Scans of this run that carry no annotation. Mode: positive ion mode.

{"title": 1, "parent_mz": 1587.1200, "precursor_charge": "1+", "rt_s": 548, "m_z": [125.000,184.073,185.077,198.089,780.553,781.561,806.570,807.577], "intensity": [4.5,100.0,5.3,1.3,2.0,1.7,1.7,1.6]}

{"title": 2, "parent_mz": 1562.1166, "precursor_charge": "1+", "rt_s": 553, "m_z": [125.000,184.073,198.089,780.557,782.570], "intensity": [4.0,100.0,1.7,3.5,2.9]}

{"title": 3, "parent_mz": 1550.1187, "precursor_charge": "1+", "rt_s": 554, "m_z": [125.000,184.074,198.090,768.555,782.570], "intensity": [3.9,100.0,1.4,4.3,4.2]}

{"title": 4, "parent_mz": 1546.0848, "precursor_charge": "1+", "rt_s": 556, "m_z": [125.000,184.074,782.572], "intensity": [4.7,100.0,7.9]}

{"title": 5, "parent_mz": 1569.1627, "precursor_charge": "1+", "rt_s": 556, "m_z": [146.982,184.073,185.077,186.078,621.486,622.489,745.477,746.481,804.552,805.554], "intensity": [9.1,100.0,22.9,12.7,9.6,7.6,6.6,5.4,6.8,6.2]}

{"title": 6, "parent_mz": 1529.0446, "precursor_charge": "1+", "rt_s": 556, "m_z": [109.101,119.086,121.101,133.101,184.073,203.180,337.273,338.276,623.504,624.507], "intensity": [7.8,7.9,6.8,8.3,28.7,8.5,45.5,13.5,100.0,83.2]}

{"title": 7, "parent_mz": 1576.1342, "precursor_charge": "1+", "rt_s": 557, "m_z": [125.000,184.073,185.077,198.089,502.330,573.490,624.507,782.571,794.568], "intensity": [4.3,100.0,1.8,2.5,2.7,1.1,1.0,3.4,2.7]}

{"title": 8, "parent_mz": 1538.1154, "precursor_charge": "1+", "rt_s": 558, "m_z": [125.000,184.073,198.089,214.874,756.553,782.569], "intensity": [4.2,100.0,1.3,1.1,4.2,3.9]}

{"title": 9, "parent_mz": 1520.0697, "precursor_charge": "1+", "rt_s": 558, "m_z": [125.000,146.981,184.073,621.488,756.553,782.573], "intensity": [4.5,1.2,100.0,1.0,4.9,2.1]}

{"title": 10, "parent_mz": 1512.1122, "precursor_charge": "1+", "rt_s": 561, "m_z": [104.107,125.000,184.073,198.089,337.274,623.503,624.507,756.553], "intensity": [1.1,3.2,100.0,1.7,1.1,2.9,2.7,8.8]}

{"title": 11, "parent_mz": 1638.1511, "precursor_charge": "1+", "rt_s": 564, "m_z": [125.000,184.073,198.089,806.569,832.583], "intensity": [4.7,100.0,1.7,3.5,3.8]}

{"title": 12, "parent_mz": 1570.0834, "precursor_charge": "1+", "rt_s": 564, "m_z": [125.000,184.073,646.488,647.496,806.568], "intensity": [5.0,100.0,1.1,1.1,7.2]}

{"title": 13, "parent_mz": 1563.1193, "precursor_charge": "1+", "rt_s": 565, "m_z": [125.000,184.073,185.077,198.089,756.553,757.557,806.568,807.572], "intensity": [4.8,100.0,5.3,1.5,2.4,1.9,2.4,2.1]}

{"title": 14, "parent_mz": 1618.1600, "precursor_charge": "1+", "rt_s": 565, "m_z": [125.000,184.073,185.077,186.078,187.081,198.089,629.512,808.578,809.581,810.585], "intensity": [5.6,100.0,21.7,12.0,1.8,1.9,1.7,2.0,2.5,2.0]}

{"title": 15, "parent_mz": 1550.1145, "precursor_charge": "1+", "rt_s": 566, "m_z": [125.000,184.073,198.089,744.554,806.568], "intensity": [4.2,100.0,1.5,3.8,3.8]}

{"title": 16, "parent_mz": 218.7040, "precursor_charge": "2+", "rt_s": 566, "m_z": [87.136,90.765,115.373,120.788,171.159,174.294,239.910], "intensity": [76.9,73.7,83.6,100.0,78.1,82.7,87.1]}

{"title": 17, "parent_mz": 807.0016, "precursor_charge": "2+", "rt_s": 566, "m_z": [125.000,184.073], "intensity": [4.9,100.0]}

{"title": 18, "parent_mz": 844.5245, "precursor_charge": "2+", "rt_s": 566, "m_z": [60.987,71.074,86.097,123.094,162.956,184.073,623.502,661.458,785.453,844.518], "intensity": [4.5,7.2,71.7,3.4,100.0,20.0,6.3,11.6,36.7,4.4]}

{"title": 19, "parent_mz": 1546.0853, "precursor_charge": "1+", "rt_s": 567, "m_z": [125.000,184.073,806.570], "intensity": [4.3,100.0,7.6]}

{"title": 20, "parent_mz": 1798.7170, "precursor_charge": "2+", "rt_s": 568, "m_z": [131.930,184.073,227.579,302.221,712.911,1012.611], "intensity": [42.9,100.0,40.6,60.4,65.1,60.3]}

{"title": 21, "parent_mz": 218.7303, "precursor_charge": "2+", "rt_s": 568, "m_z": [60.997,61.000,64.994,68.121,97.205,115.051], "intensity": [100.0,42.2,32.1,33.3,35.0,34.6]}

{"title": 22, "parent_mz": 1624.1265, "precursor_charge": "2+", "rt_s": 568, "m_z": [125.000,184.073,198.089,478.329,550.329,551.333,645.486,769.475,828.545,829.543], "intensity": [8.7,100.0,35.3,35.4,67.6,19.6,15.1,12.3,17.1,9.6]}

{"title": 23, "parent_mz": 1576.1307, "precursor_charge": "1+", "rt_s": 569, "m_z": [125.000,184.074,198.090,214.839,770.569,806.570], "intensity": [4.4,100.0,1.5,1.0,2.7,3.2]}

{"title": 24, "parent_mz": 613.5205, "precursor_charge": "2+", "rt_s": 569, "m_z": [57.071,71.086,81.071,85.102,91.055,95.086,109.102,119.086,327.290,613.521], "intensity": [51.8,41.9,46.8,35.6,39.2,60.7,30.6,32.0,100.0,38.7]}

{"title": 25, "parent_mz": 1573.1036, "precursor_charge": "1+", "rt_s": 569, "m_z": [125.000,146.982,184.074,185.077,186.078,645.485,832.589,833.587], "intensity": [4.7,1.1,100.0,7.6,1.0,1.0,2.1,2.1]}

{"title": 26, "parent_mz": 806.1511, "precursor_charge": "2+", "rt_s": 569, "m_z": [60.082,86.097,104.107,125.000,184.074], "intensity": [2.1,8.9,1.0,4.5,100.0]}

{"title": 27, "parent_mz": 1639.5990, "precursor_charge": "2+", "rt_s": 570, "m_z": [522.352,550.325,806.569,807.573,832.585,833.589,846.585,847.608,1236.296,1639.590], "intensity": [4.0,7.1,100.0,93.6,91.5,96.1,4.2,4.3,4.4,3.8]}

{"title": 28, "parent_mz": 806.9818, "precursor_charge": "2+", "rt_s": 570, "m_z": [125.000,184.073], "intensity": [4.6,100.0]}

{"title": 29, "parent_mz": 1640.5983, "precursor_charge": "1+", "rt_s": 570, "m_z": [125.000,184.073,185.076,186.077,198.089,807.573,833.588], "intensity": [6.5,100.0,11.3,2.1,2.1,1.2,1.2]}

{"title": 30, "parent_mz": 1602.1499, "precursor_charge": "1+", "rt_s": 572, "m_z": [125.000,184.073,185.077,198.089,645.484,770.574,832.586], "intensity": [4.3,100.0,2.0,1.7,1.1,3.2,3.3]}

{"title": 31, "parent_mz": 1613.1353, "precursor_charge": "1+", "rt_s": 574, "m_z": [125.000,184.073,185.077,198.089,806.570,807.572], "intensity": [4.9,100.0,4.7,1.5,4.0,2.9]}

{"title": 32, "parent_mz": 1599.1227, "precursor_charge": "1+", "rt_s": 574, "m_z": [125.000,184.073,185.077,198.089,478.325,550.331,806.571,807.571], "intensity": [5.6,100.0,5.3,2.0,1.3,2.0,3.0,2.4]}

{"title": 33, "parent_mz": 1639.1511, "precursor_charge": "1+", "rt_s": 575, "m_z": [125.000,184.073,185.077,198.090,806.567,807.574,832.581,833.586], "intensity": [4.9,100.0,4.8,1.9,1.8,1.8,1.8,1.6]}

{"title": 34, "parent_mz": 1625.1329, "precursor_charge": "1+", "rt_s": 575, "m_z": [125.000,184.074,185.077,198.089,478.330,479.333,550.330,551.335,623.507,832.587], "intensity": [6.0,100.0,5.1,6.3,5.8,1.9,12.1,5.4,1.9,1.8]}

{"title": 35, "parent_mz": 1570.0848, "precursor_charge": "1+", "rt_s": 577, "m_z": [125.000,184.073,806.569], "intensity": [5.1,100.0,6.0]}

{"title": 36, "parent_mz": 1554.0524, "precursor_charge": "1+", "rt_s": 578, "m_z": [109.101,117.070,119.086,121.102,131.085,145.101,184.073,354.279,623.503,649.519], "intensity": [3.9,3.6,6.0,3.9,6.6,3.9,22.3,3.6,88.1,100.0]}

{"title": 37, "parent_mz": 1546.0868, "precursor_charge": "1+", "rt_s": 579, "m_z": [125.000,184.073,782.569], "intensity": [4.2,100.0,8.0]}

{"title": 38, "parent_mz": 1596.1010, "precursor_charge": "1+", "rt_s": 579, "m_z": [125.000,184.074,185.077,806.574,832.587], "intensity": [4.6,100.0,1.1,1.4,5.5]}

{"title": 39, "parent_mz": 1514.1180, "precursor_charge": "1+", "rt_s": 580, "m_z": [125.000,184.074,198.090,732.554,782.570], "intensity": [3.3,100.0,1.4,4.5,4.4]}

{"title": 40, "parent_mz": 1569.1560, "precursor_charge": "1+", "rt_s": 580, "m_z": [125.000,184.074,185.077,186.078,187.081,621.487,622.489,745.478,784.578,785.578], "intensity": [5.6,100.0,23.3,15.1,2.3,3.0,2.5,2.3,3.1,2.6]}

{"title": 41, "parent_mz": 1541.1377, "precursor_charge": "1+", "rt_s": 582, "m_z": [125.000,184.073,185.077,198.089,758.570,759.576,782.570,783.575], "intensity": [3.9,100.0,5.7,1.6,1.5,1.3,1.5,1.6]}

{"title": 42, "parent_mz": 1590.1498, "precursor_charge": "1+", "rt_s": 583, "m_z": [125.000,184.073,198.089,782.569,808.585], "intensity": [4.4,100.0,1.4,3.7,3.4]}

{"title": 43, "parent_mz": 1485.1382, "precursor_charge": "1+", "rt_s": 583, "m_z": [104.107,125.000,184.073,782.569], "intensity": [1.3,3.7,100.0,3.6]}

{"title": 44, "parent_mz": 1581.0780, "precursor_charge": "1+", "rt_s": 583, "m_z": [109.102,117.070,121.101,131.086,135.117,184.074,265.252,339.290,649.519,650.523], "intensity": [5.2,4.3,5.2,4.5,4.7,14.7,4.8,5.0,100.0,83.3]}

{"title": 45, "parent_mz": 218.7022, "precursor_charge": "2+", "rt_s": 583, "m_z": [56.173,59.703,60.643,63.385,63.420,68.234,103.037,113.300,175.615,203.587], "intensity": [75.1,77.5,100.0,83.1,99.2,88.2,84.8,80.8,78.7,89.2]}

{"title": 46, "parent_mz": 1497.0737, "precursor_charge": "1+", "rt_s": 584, "m_z": [125.000,184.073,185.077,732.553,733.556], "intensity": [4.6,100.0,5.9,3.8,2.9]}

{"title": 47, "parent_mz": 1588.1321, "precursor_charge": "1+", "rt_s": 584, "m_z": [125.000,184.073,198.089,622.489,782.567,806.567], "intensity": [4.3,100.0,1.6,1.2,3.5,4.2]}

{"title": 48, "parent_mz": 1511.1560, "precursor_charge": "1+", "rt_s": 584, "m_z": [104.107,125.000,184.073,198.089,808.585], "intensity": [1.3,4.0,100.0,1.0,3.4]}

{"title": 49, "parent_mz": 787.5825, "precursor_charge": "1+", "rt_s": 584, "m_z": [86.097,87.100,120.966,164.008,184.073,185.077,186.078,187.081,188.083,646.489], "intensity": [13.5,4.8,8.4,7.0,100.0,49.7,59.6,18.5,5.2,18.3]}

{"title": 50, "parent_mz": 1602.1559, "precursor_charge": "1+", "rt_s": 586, "m_z": [125.000,184.073,185.076,198.089,623.504,624.507,625.512,782.568,820.587], "intensity": [4.7,100.0,1.3,2.0,4.3,5.4,2.7,3.5,4.2]}

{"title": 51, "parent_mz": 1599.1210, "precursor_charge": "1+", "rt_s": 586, "m_z": [125.000,184.073,185.077,808.586,809.591], "intensity": [4.9,100.0,5.1,3.3,2.8]}

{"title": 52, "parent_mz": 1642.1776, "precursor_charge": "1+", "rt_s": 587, "m_z": [125.000,184.074,185.077,198.089,808.585,834.601], "intensity": [4.8,100.0,2.4,1.8,2.9,2.8]}

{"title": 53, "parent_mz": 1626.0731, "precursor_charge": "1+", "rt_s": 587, "m_z": [117.070,119.086,121.102,131.086,135.117,184.074,265.252,339.289,649.520,651.536], "intensity": [2.4,2.4,2.8,3.0,2.6,27.2,2.5,3.4,100.0,5.2]}

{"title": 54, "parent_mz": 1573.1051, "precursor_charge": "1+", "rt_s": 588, "m_z": [125.000,184.073,185.077,214.779,214.801,782.571,783.572,808.587,809.590], "intensity": [5.1,100.0,5.6,1.7,1.9,2.1,1.5,1.1,1.2]}

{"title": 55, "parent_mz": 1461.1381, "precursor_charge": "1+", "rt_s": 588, "m_z": [104.107,125.000,184.073,198.089,758.570], "intensity": [1.5,4.0,100.0,1.1,3.6]}

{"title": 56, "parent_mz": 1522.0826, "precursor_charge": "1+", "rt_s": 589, "m_z": [125.000,184.073,185.077,186.078,758.569], "intensity": [4.1,100.0,4.9,4.0,5.9]}

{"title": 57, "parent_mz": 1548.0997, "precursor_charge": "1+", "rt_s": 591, "m_z": [125.000,184.073,185.076,186.077,758.568,790.577], "intensity": [4.6,100.0,2.0,1.6,5.4,1.1]}

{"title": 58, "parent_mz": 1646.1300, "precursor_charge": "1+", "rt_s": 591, "m_z": [125.000,184.073,185.077,758.574,759.577], "intensity": [5.4,100.0,5.8,3.9,3.5]}

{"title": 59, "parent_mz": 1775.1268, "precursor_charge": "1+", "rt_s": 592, "m_z": [123.117,131.086,133.101,203.180,269.225,341.305,342.309,395.316,627.535,628.537], "intensity": [4.5,6.8,8.4,12.3,4.0,86.9,21.7,4.8,100.0,66.2]}

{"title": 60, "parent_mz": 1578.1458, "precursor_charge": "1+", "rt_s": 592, "m_z": [125.000,184.073,198.089,758.570,820.587], "intensity": [3.8,100.0,1.8,4.3,4.6]}

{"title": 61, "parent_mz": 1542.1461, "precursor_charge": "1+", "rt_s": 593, "m_z": [125.000,184.073,185.077,198.089,758.568,784.584], "intensity": [4.2,100.0,1.1,1.5,4.0,3.7]}

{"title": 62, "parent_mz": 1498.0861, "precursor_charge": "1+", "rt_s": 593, "m_z": [125.000,184.073,758.569], "intensity": [3.3,100.0,7.8]}

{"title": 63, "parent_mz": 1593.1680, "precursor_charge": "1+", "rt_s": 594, "m_z": [125.000,184.074,185.077,198.089,758.570,834.604,835.603], "intensity": [4.5,100.0,5.7,1.4,1.5,1.4,1.4]}

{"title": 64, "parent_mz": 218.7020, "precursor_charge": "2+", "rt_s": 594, "m_z": [60.902,60.998,61.001,66.642,89.953,92.222,168.593], "intensity": [50.9,100.0,49.1,45.2,44.0,46.0,44.4]}

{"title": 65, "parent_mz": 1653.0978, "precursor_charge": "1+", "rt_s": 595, "m_z": [119.086,121.101,133.101,135.117,203.180,265.253,339.290,623.504,624.507,625.519], "intensity": [4.3,3.2,3.2,2.7,4.3,2.6,29.2,4.4,5.7,100.0]}

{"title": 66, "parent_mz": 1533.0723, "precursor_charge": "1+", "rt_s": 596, "m_z": [109.101,119.086,121.101,135.117,184.073,203.180,339.289,340.293,625.519,626.523], "intensity": [4.9,6.7,6.6,5.1,12.4,6.7,45.6,12.6,100.0,77.0]}

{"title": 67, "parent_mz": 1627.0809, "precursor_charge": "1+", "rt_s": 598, "m_z": [119.086,133.101,184.073,203.180,214.853,239.235,313.274,330.278,367.284,599.504], "intensity": [4.2,3.4,14.5,5.6,4.4,3.4,42.4,4.1,2.9,100.0]}

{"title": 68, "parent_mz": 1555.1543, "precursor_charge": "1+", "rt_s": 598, "m_z": [125.000,184.073,185.077,198.089,647.501,758.570,759.573,796.584,797.588], "intensity": [4.2,100.0,6.1,1.6,1.3,2.5,2.2,2.4,2.5]}

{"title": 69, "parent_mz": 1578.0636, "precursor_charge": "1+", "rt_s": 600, "m_z": [109.101,119.086,125.000,184.073,185.077,203.180,339.290,599.500,625.519,627.540], "intensity": [3.5,4.1,3.9,100.0,6.9,4.7,29.2,4.0,81.0,4.3]}

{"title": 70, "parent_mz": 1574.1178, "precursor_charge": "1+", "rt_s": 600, "m_z": [125.000,184.073,185.076,808.583], "intensity": [4.8,100.0,1.2,5.9]}

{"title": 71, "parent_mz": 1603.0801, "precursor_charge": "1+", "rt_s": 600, "m_z": [119.086,184.073,185.078,203.179,313.274,339.290,340.292,599.504,625.519,626.523], "intensity": [8.9,100.0,6.9,8.9,35.3,25.1,6.7,77.0,45.9,35.8]}

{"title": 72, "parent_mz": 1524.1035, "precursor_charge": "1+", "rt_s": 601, "m_z": [125.000,184.074,302.158,758.571,784.590], "intensity": [3.8,100.0,1.0,6.6,1.1]}

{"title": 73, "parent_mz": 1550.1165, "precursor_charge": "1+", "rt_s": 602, "m_z": [125.000,184.073,784.584], "intensity": [4.4,100.0,5.8]}

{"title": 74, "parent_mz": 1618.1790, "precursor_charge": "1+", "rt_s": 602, "m_z": [125.000,184.073,185.077,198.090,784.589,808.590,809.587,810.597,834.603], "intensity": [4.6,100.0,2.8,1.8,1.6,1.9,1.0,1.7,1.9]}

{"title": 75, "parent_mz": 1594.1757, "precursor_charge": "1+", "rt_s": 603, "m_z": [125.000,184.073,185.077,198.089,784.585,810.600], "intensity": [4.4,100.0,4.6,1.6,2.9,2.8]}

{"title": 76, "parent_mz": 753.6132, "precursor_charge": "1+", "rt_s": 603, "m_z": [60.081,86.097,125.000,184.073], "intensity": [1.4,7.1,3.0,100.0]}

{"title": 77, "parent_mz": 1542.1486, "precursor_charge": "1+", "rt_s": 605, "m_z": [125.000,184.073,198.090,758.569,784.586], "intensity": [4.0,100.0,1.4,4.0,4.2]}

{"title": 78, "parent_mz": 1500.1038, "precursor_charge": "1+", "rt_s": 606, "m_z": [125.000,184.074,784.585], "intensity": [3.5,100.0,6.3]}

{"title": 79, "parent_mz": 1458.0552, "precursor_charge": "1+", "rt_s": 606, "m_z": [109.101,121.102,123.117,135.117,263.237,265.253,306.278,313.274,575.504,601.520], "intensity": [6.3,3.5,4.0,2.7,4.3,2.8,3.9,2.2,85.0,100.0]}

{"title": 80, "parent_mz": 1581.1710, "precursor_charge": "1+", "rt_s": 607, "m_z": [125.000,184.074,185.077,198.089,784.589,785.586,796.586,797.589], "intensity": [4.3,100.0,5.5,1.7,2.3,1.9,2.1,2.0]}

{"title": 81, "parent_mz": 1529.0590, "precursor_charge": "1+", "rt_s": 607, "m_z": [109.102,123.117,184.074,185.077,239.237,341.306,575.504,576.508,627.537,628.543], "intensity": [5.0,3.6,53.5,6.6,3.5,3.0,100.0,70.8,5.6,4.4]}

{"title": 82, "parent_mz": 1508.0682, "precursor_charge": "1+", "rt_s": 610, "m_z": [109.101,121.101,135.117,184.073,339.289,341.305,575.502,601.519,625.519,651.533], "intensity": [7.9,5.5,5.1,10.3,9.5,21.9,5.9,100.0,79.3,6.5]}

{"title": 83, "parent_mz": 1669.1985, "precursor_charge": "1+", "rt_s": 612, "m_z": [125.000,184.073,185.077,198.089,834.600,835.605], "intensity": [5.0,100.0,5.2,1.6,4.2,3.6]}

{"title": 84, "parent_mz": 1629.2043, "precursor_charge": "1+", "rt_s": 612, "m_z": [125.000,184.073,185.077,198.089,794.605,795.609,834.601,835.603], "intensity": [4.6,100.0,5.4,1.6,2.4,1.9,1.6,1.4]}

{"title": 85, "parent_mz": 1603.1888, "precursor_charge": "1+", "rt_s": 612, "m_z": [125.000,184.073,185.077,198.089,768.590,769.593,834.602,835.604], "intensity": [4.6,100.0,6.3,1.5,2.3,2.1,1.6,1.8]}

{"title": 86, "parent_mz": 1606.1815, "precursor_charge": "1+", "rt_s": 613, "m_z": [125.000,184.073,198.089,772.586,834.602], "intensity": [3.9,100.0,1.5,3.4,4.1]}

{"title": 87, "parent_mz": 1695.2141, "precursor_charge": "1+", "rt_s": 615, "m_z": [125.000,184.073,185.077,198.089,550.327,834.598,835.602,860.617,861.621], "intensity": [6.1,100.0,4.8,2.2,1.1,1.6,1.5,1.6,1.6]}

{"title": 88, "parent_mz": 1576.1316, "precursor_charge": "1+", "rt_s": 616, "m_z": [125.000,184.074,834.602], "intensity": [4.3,100.0,6.9]}

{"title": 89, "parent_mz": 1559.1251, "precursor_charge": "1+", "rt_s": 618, "m_z": [125.000,184.073,185.077,834.600,835.604], "intensity": [4.9,100.0,6.2,3.7,3.8]}

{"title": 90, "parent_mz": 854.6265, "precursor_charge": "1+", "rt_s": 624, "m_z": [60.081,86.097,125.000,184.073], "intensity": [1.4,5.8,2.9,100.0]}

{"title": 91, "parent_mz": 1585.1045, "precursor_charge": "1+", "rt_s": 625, "m_z": [109.102,117.070,119.086,131.086,145.102,184.074,341.305,354.281,651.536,652.539], "intensity": [5.3,4.0,4.1,5.3,3.3,5.5,5.1,3.1,100.0,89.3]}

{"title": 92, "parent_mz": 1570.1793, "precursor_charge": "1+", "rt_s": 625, "m_z": [125.000,184.074,185.077,198.089,760.586,810.602], "intensity": [4.4,100.0,1.3,1.6,3.4,3.8]}

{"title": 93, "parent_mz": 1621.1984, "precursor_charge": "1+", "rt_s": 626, "m_z": [125.000,184.073,185.077,198.089,810.600,811.604], "intensity": [4.8,100.0,4.9,1.6,5.4,3.9]}

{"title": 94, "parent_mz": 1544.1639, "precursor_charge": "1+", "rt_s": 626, "m_z": [125.000,184.073,198.089,734.570,810.601], "intensity": [4.0,100.0,1.7,4.6,4.6]}

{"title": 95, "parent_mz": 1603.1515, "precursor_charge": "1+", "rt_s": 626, "m_z": [125.000,184.073,185.077,810.600,811.604], "intensity": [5.0,100.0,5.1,4.3,4.1]}

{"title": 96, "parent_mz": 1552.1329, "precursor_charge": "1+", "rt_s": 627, "m_z": [125.000,184.073,760.585], "intensity": [4.1,100.0,8.3]}

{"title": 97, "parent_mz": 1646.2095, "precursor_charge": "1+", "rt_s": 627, "m_z": [125.000,184.073,185.077,198.089,810.600,836.616], "intensity": [4.4,100.0,1.5,1.5,3.8,3.5]}

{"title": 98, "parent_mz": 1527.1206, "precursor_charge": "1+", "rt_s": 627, "m_z": [125.000,184.073,185.077,734.569,735.573], "intensity": [4.1,100.0,6.0,4.6,3.8]}

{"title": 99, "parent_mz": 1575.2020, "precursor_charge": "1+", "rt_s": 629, "m_z": [125.000,146.982,184.074,185.077,186.078,187.081,198.089,762.591,812.608,813.612], "intensity": [5.6,1.5,100.0,23.7,13.8,2.1,1.5,1.6,1.6,1.5]}

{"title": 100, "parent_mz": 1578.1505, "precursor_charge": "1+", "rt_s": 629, "m_z": [125.000,184.074,185.077,786.603,810.601], "intensity": [4.1,100.0,1.2,3.0,3.6]}

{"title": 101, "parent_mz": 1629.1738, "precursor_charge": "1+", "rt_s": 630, "m_z": [125.000,184.073,185.077,651.530,652.538,836.615,837.617], "intensity": [5.5,100.0,5.7,1.9,1.5,2.5,2.6]}

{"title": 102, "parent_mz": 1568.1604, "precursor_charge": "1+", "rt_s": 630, "m_z": [125.000,184.073,185.077,198.089,758.570,810.600], "intensity": [3.4,100.0,1.3,2.0,3.6,3.5]}

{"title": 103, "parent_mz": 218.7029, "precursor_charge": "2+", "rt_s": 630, "m_z": [58.186,75.659,82.960,83.297,145.285,153.827], "intensity": [98.4,95.6,88.3,100.0,90.4,85.5]}

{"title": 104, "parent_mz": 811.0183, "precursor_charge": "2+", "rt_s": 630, "m_z": [125.000,184.073], "intensity": [4.9,100.0]}

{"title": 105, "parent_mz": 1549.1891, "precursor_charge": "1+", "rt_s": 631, "m_z": [125.000,184.073,185.077,186.078,198.089,761.588,762.589,787.604,788.610], "intensity": [4.5,100.0,16.9,5.9,1.6,1.7,1.4,1.7,1.6]}

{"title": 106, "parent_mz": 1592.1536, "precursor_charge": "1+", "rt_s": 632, "m_z": [146.982,184.073,198.089,577.518,599.502,649.517,723.495,773.510,782.568,832.582], "intensity": [21.4,100.0,4.9,5.5,14.3,27.1,13.5,17.4,21.0,16.1]}

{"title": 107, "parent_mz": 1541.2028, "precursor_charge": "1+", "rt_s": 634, "m_z": [125.000,184.073,198.089,810.602], "intensity": [4.3,100.0,1.0,3.9]}

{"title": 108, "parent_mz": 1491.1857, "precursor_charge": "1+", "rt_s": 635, "m_z": [104.107,125.000,184.073,760.586], "intensity": [1.7,3.8,100.0,3.4]}

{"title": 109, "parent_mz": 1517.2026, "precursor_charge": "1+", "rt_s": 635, "m_z": [125.000,184.074,198.089,786.602], "intensity": [3.9,100.0,1.1,3.9]}

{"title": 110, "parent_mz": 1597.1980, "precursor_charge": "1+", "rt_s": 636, "m_z": [125.000,184.073,185.077,198.089,786.599,787.603,810.599,811.608], "intensity": [4.0,100.0,5.7,1.7,2.2,2.0,2.6,2.9]}

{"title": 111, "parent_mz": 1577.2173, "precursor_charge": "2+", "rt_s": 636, "m_z": [125.000,184.073,185.077,186.078,187.081,198.089,787.605,788.607,789.607,790.610], "intensity": [5.2,100.0,23.9,14.6,2.0,1.4,2.1,3.5,3.1,1.7]}

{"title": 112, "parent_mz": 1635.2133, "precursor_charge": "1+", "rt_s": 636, "m_z": [125.000,184.073,185.077,198.089,786.602,787.604,848.615,849.619], "intensity": [4.8,100.0,5.6,1.5,2.3,2.0,2.6,2.5]}

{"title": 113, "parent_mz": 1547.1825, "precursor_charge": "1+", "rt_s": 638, "m_z": [125.000,184.073,185.077,198.089,760.586,761.589,786.602,787.603], "intensity": [4.3,100.0,5.7,1.5,2.7,1.8,2.9,2.3]}

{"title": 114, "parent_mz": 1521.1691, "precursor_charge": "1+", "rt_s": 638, "m_z": [125.000,184.073,185.077,198.089,734.567,735.572,786.601,787.603], "intensity": [4.3,100.0,6.3,1.6,2.4,1.7,2.6,2.5]}

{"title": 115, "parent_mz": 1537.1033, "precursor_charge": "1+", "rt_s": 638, "m_z": [109.101,119.086,133.101,184.073,203.179,330.278,341.305,342.308,627.535,628.538], "intensity": [4.8,6.2,4.8,18.8,7.7,4.2,52.8,15.5,100.0,79.1]}

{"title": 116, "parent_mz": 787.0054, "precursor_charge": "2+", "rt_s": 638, "m_z": [125.000,184.073], "intensity": [4.8,100.0]}

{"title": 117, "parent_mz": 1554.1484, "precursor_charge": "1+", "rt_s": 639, "m_z": [125.000,184.073,786.601], "intensity": [3.8,100.0,7.1]}

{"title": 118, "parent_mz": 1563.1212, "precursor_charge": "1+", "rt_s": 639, "m_z": [119.086,184.073,203.179,341.305,342.308,367.320,627.535,628.538,653.550,654.554], "intensity": [10.3,19.8,9.6,42.4,12.9,20.5,75.0,59.3,100.0,79.1]}

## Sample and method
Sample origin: Mus musculus
MS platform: Thermo Q Exactive HF-X Orbitrap
Study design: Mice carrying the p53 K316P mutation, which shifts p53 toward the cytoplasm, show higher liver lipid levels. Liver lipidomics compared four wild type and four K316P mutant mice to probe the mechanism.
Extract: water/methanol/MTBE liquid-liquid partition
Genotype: wild type
Strain: C57BL/6J
Material: liver
Method: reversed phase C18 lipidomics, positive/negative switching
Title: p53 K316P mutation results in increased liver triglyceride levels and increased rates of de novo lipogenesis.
